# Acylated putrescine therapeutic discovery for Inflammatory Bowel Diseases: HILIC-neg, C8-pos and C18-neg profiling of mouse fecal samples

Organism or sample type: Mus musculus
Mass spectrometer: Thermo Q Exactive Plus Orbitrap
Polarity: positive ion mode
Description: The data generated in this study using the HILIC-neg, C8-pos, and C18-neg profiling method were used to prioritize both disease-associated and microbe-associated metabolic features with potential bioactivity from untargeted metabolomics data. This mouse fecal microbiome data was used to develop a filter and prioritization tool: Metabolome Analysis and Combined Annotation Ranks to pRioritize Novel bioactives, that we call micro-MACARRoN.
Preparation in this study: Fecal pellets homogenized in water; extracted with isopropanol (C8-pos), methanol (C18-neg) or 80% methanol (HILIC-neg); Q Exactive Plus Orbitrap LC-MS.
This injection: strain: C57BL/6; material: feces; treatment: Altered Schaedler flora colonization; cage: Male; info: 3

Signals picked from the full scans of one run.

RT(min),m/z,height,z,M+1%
3.86,277.180,1.6e6,1,20
3.86,426.321,3.5e6,1,28
3.86,431.277,2.5e6,1,26
3.86,391.284,2.1e6,1,28
3.87,494.348,3.2e6,1,33
3.87,288.290,3.9e7,1,18
3.88,296.220,8.7e6,1,17
3.88,242.211,3.3e6,1,14
3.89,239.162,1.5e6,-,-
3.90,256.227,1.6e6,-,-
3.90,513.319,1.5e6,1,33
3.90,297.242,2.5e6,1,20
3.90,279.232,2.0e6,1,18
3.90,337.235,1.9e6,1,21
3.90,300.290,1.9e6,-,-
3.90,315.253,1.5e6,1,22
3.92,244.264,2.7e6,1,16
3.93,368.280,7.3e6,1,23
3.93,344.280,1.6e6,1,19
3.93,630.443,7.9e6,1,34
3.93,456.332,6.7e6,1,28
3.93,428.892,1.4e6,1,10
3.94,304.285,8.0e6,1,19
3.94,430.888,2.7e6,1,11
3.94,365.278,1.5e6,1,19
3.95,343.296,3.7e6,1,21
3.95,304.299,2.9e6,1,24
3.96,382.295,2.0e6,1,26
3.98,442.353,5.7e6,1,27
3.98,249.182,1.9e6,1,14
4.02,688.485,5.3e6,1,38
4.03,299.162,3.6e6,1,19
4.03,277.180,2.8e6,1,20
4.04,302.305,2.0e7,1,19
4.05,370.295,3.8e6,1,22
4.05,351.253,1.5e6,1,23
4.06,279.159,1.3e7,1,18
4.06,301.141,3.4e6,1,18
4.07,284.222,2.0e6,1,20
4.08,258.279,5.8e6,1,17
4.08,453.369,1.6e6,1,30
4.09,249.185,1.6e6,1,20
4.09,259.190,1.5e6,1,15
4.10,316.321,1.6e7,1,20
4.10,746.527,2.6e6,1,45
4.13,396.311,6.2e6,1,25
4.13,328.321,4.8e6,-,-
4.16,267.172,2.3e6,1,14
4.16,272.295,1.5e6,1,19
4.18,372.311,1.9e6,1,22
4.19,332.331,2.4e6,1,26
4.20,285.206,1.6e6,1,17
4.21,332.316,3.0e6,1,21
4.21,411.301,1.6e6,-,-
4.22,286.274,1.8e6,1,17
4.22,308.256,2.2e6,1,18
4.23,295.227,6.9e6,1,20
4.23,277.216,4.1e6,1,20
4.23,317.209,1.7e6,1,21
4.24,318.300,8.2e6,1,20
4.24,340.282,3.1e6,1,22
4.24,297.204,6.1e6,1,18
4.24,354.337,2.3e6,-,-
4.24,257.211,1.9e6,1,17
4.25,399.251,5.4e6,1,20
4.26,310.238,1.5e6,1,19
4.27,330.210,3.0e6,1,19
4.27,282.279,1.4e6,1,19
4.31,304.248,1.6e6,-,-
4.32,355.284,1.8e6,1,21
4.33,279.232,6.6e6,1,18
4.33,395.277,4.6e6,1,24
4.33,398.327,1.9e6,1,25
4.33,319.225,1.4e6,1,22
4.34,330.337,6.1e7,1,22
4.34,255.232,2.0e6,1,18
4.34,440.322,1.8e6,2,47
4.39,302.305,2.1e6,1,21
4.41,286.310,8.0e6,1,20
4.42,300.290,3.4e7,1,18
4.42,322.272,3.2e7,1,20
4.42,621.555,2.4e6,1,40
4.45,424.342,8.1e6,1,28
4.46,297.243,2.5e6,1,21
4.48,281.248,4.3e6,1,19
4.48,321.240,1.9e6,1,19
4.48,372.347,1.5e6,1,27
4.49,356.352,1.4e7,1,21
4.49,299.258,1.8e6,1,18
4.51,634.453,2.5e6,1,36
4.51,284.295,2.4e6,1,20
4.51,326.269,2.3e6,1,22
4.52,590.427,5.3e6,1,36
4.52,546.400,1.1e7,1,32
4.53,458.348,1.9e7,1,26
4.53,502.374,1.7e7,1,30
4.53,414.322,1.6e7,1,25
4.53,370.295,1.1e7,1,22
4.53,397.295,2.5e6,1,25
4.53,228.232,1.5e6,-,-
